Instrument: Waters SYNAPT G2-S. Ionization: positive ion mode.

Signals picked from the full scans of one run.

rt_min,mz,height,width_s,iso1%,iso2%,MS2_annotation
4.56,137.0459,1.8e6,26,5,-,
4.56,119.0353,5.0e4,26,5,-,
4.56,110.0351,4.0e4,26,5,-,
4.56,560.2595,1.1e4,157,34,-,
4.56,159.0277,7.6e3,30,-,-,
4.62,462.2650,5.9e5,30,25,7,
4.62,337.2511,6.0e4,33,24,3,
4.62,319.2406,1.7e4,33,-,-,
4.62,652.3335,1.3e4,26,33,-,
4.62,520.2693,1.2e4,141,30,-,
4.62,482.2759,9.5e3,47,-,-,
4.70,634.2522,8.2e4,29,30,16,
4.77,618.2781,5.4e4,29,33,11,
4.99,304.2986,1.3e4,332,-,-,
5.11,240.1014,3.4e5,26,14,1,
5.11,332.3299,2.5e4,328,-,-,
5.20,332.2417,9.4e3,17,-,-,
5.20,160.0756,8.6e3,21,-,-,
5.26,596.2966,7.2e4,26,30,9,
5.26,225.1228,2.7e4,22,-,-,
5.26,552.3072,1.6e4,26,35,-,
5.26,243.1331,1.6e4,22,-,-,
5.26,260.1848,1.6e4,21,15,-,
5.26,685.2020,1.4e4,76,-,-,
5.26,207.1124,9.0e3,22,-,-,
5.26,166.0721,8.9e3,17,-,-,
5.34,377.1437,2.4e4,26,21,-,
5.48,577.1310,8.8e5,21,29,5,
5.48,594.1575,7.8e5,21,30,6,
5.48,615.0868,4.7e5,21,29,12,
5.48,697.1641,2.3e5,21,33,14,
5.48,676.2349,2.2e5,21,34,8,
5.48,659.2085,1.9e5,21,34,8,
5.48,807.1274,1.7e5,25,38,18,
5.48,786.1982,1.6e5,21,41,11,
5.48,429.1157,1.5e5,26,21,4,C22H21O9+
5.48,621.1569,1.1e5,21,32,7,
5.48,769.1717,8.8e4,21,38,10,
5.48,779.2416,6.2e4,21,43,18,
5.48,758.3126,5.5e4,25,44,12,
5.48,599.1130,4.9e4,16,28,7,
5.48,703.2343,4.8e4,25,38,9,
5.48,385.0897,4.5e4,26,20,-,
5.48,193.0491,4.1e4,26,9,-,
5.48,511.1933,3.7e4,21,31,-,
5.48,681.1904,3.5e4,21,40,11,
5.48,741.2859,2.8e4,25,43,-,
5.48,237.0749,2.6e4,26,12,-,
5.48,791.1535,2.6e4,25,43,15,
5.48,493.1829,2.1e4,21,31,-,
5.48,473.1414,2.0e4,30,25,-,
5.48,207.0647,2.0e4,26,13,-,
5.48,741.1901,1.9e4,30,45,21,
5.48,677.1225,1.8e4,30,35,-,
5.48,301.1422,1.7e4,21,19,-,
5.48,813.1977,1.5e4,21,42,-,
5.48,641.1979,1.5e4,21,37,-,
5.48,591.1461,1.2e4,25,34,-,
5.48,763.2676,1.1e4,21,53,-,
5.48,149.0232,1.1e4,26,-,-,
5.48,785.3121,1.1e4,25,50,21,
5.48,673.2238,1.1e4,25,49,-,
5.48,647.1120,1.1e4,21,31,12,
5.48,638.1832,1.1e4,25,44,-,
5.48,729.1901,1.1e4,25,46,24,
5.48,399.1057,9.8e3,26,-,-,
5.48,830.2235,8.5e3,21,53,-,
5.48,839.1531,8.4e3,30,-,-,
5.48,823.2669,7.5e3,21,49,-,
5.48,720.2606,7.5e3,25,50,-,
5.48,661.1480,7.4e3,25,-,-,
5.48,575.2605,7.1e3,21,-,-,
5.48,481.1831,7.0e3,21,-,-,
5.54,570.2797,1.5e4,21,30,-,
5.54,760.2122,1.4e4,80,41,-,
5.54,784.5773,1.2e4,47,38,-,
5.60,758.5648,6.3e4,38,42,-,PC 34:2; C42H80NO8P [M+H]+
5.60,806.5642,3.2e4,43,46,-,C46H80NO8P [M+H]+
5.60,782.5639,2.9e4,47,47,-,
5.60,760.5776,2.6e4,38,33,8,
5.60,546.2801,1.8e4,21,28,-,
5.60,526.3105,1.3e4,16,20,-,
5.60,786.5942,1.2e4,43,39,22,
5.60,247.1833,1.1e4,71,-,-,
5.60,664.3409,1.0e4,21,36,-,
5.60,810.5939,8.7e3,38,54,-,
5.60,508.3004,7.6e3,16,-,-,
5.69,684.1988,2.1e4,80,-,-,
5.69,316.2105,1.8e4,29,16,-,
5.69,240.2315,1.7e4,92,15,-,
5.69,758.2169,1.7e4,80,-,-,
5.69,610.1806,1.6e4,88,59,-,
5.69,832.2350,1.3e4,80,78,65,
5.69,686.1977,1.1e4,59,-,-,
5.69,268.2625,7.1e3,97,22,-,
5.75,160.1331,1.6e4,17,12,-,
5.75,616.3414,1.2e4,22,34,-,
5.83,341.3036,1.1e5,26,19,3,
5.83,603.2895,9.7e4,22,30,10,
5.83,583.3207,6.0e4,22,26,5,
5.83,565.3103,5.6e4,22,28,-,
5.83,659.2548,2.7e4,22,32,-,
5.83,639.2863,2.6e4,22,32,-,
5.83,361.2720,2.5e4,26,23,-,
5.83,623.3127,1.7e4,22,25,-,
5.83,621.2998,1.7e4,22,32,-,
5.83,643.2817,1.5e4,22,36,21,
5.83,585.2785,1.1e4,22,36,-,
5.83,661.2650,1.0e4,22,-,-,
5.83,269.2252,7.7e3,21,-,-,
5.89,339.2880,1.5e4,26,19,-,
5.89,451.0974,1.1e4,55,-,-,
5.89,563.2948,8.8e3,21,35,-,
5.89,581.3052,8.2e3,26,39,-,
5.97,207.1123,9.0e4,26,11,-,
5.97,120.0809,1.5e4,26,-,-,
6.03,246.1738,1.5e5,17,-,-,
6.03,355.2616,9.0e4,21,23,3,
6.03,313.2726,2.6e4,26,20,-,
6.03,373.2715,1.6e4,21,27,-,
6.03,537.2793,1.4e4,21,-,-,
6.03,304.2106,1.4e4,29,-,-,
6.03,247.1727,1.2e4,24,-,-,
6.03,555.2894,1.2e4,17,30,-,
6.03,187.0962,1.1e4,24,-,-,
6.03,208.0420,1.0e4,16,-,-,
6.03,611.2547,8.4e3,17,-,-,
6.03,447.2481,7.2e3,21,-,-,
6.09,351.0395,1.3e4,16,-,-,
6.09,335.0659,1.1e4,16,-,-,
6.09,313.0840,9.2e3,16,-,-,
6.18,338.1883,3.3e4,26,19,6,
6.18,382.1775,2.3e4,26,21,8,
6.18,705.1282,8.3e3,47,56,49,
6.24,246.1229,1.2e4,21,-,-,
6.24,302.1947,9.6e3,26,16,-,
6.24,779.1458,7.8e3,47,65,61,
6.32,246.1800,1.2e5,29,-,-,
6.32,570.2792,6.8e4,17,27,-,
6.32,173.1282,6.5e4,17,9,-,
6.32,290.1586,4.0e4,22,14,-,
6.32,546.2794,2.9e4,13,32,20,
6.32,526.3110,1.8e4,17,-,-,
6.32,608.2343,1.4e4,17,-,-,
6.32,361.2721,1.4e4,29,24,-,
6.32,552.2680,1.3e4,17,-,-,
6.32,385.2720,1.1e4,22,28,-,
6.32,508.3004,1.0e4,13,-,-,
6.32,592.2602,8.6e3,17,-,-,
6.32,528.2693,8.5e3,17,-,-,
6.32,584.2342,7.1e3,17,-,-,
6.46,137.0459,2.1e6,21,5,-,
6.46,307.0427,1.3e6,21,10,7,
6.46,291.0689,3.4e5,21,10,1,C10H12N4NaO5+
6.46,159.0277,1.3e5,21,5,-,
6.46,559.1476,9.8e4,16,22,-,C20H24N8NaO10+
6.46,175.0014,7.2e4,21,5,7,
6.46,341.3036,6.3e4,21,21,-,
6.46,603.2898,5.2e4,16,31,12,
6.46,119.0354,4.9e4,21,5,-,
6.46,110.0351,4.4e4,21,-,-,
6.46,583.3206,4.0e4,16,31,-,
6.46,565.3106,3.9e4,16,29,5,
6.46,339.2879,1.7e4,16,22,-,
6.46,639.2866,1.5e4,16,27,12,
6.46,659.2547,1.3e4,21,33,-,
6.46,621.2993,1.2e4,16,34,-,
6.46,563.2946,1.1e4,16,-,-,
6.46,581.3046,1.1e4,21,-,-,
6.46,623.3130,1.1e4,16,30,-,
6.46,643.2819,9.4e3,16,30,22,
6.46,635.0593,7.6e3,17,-,-,
6.52,313.2725,3.9e4,17,19,-,
6.52,329.0244,2.6e4,24,-,-,
6.52,344.9984,2.4e4,24,13,15,
6.52,537.2788,2.1e4,17,31,-,
6.52,555.2907,1.9e4,12,-,-,
6.52,611.2558,9.2e3,17,-,-,
6.52,313.0509,7.7e3,24,-,-,
6.66,232.1539,1.1e5,17,11,-,
6.66,305.1595,2.5e4,21,17,-,
6.66,173.0806,1.2e4,17,-,-,
6.81,120.0810,2.6e5,17,8,-,
6.81,103.0545,3.4e4,13,-,-,
6.81,104.1071,1.8e4,13,-,-,
6.81,241.9973,1.4e4,13,-,-,
6.81,210.0495,9.9e3,13,-,-,
6.81,226.0234,8.9e3,13,-,-,
6.81,166.0861,7.3e3,17,-,-,
6.87,462.2648,1.6e5,13,24,8,
6.87,179.0673,2.6e4,17,9,-,
6.87,480.2751,2.6e4,13,31,-,
6.87,337.2509,1.5e4,17,-,-,
6.87,536.2404,1.4e4,13,-,-,
6.87,558.2233,1.3e4,13,-,-,
6.87,554.2514,1.2e4,17,32,-,
6.87,520.2664,1.0e4,17,-,-,
6.87,694.1457,7.9e3,17,-,-,
6.87,191.0845,7.1e3,26,-,-,
6.95,420.1334,3.3e5,29,18,11,
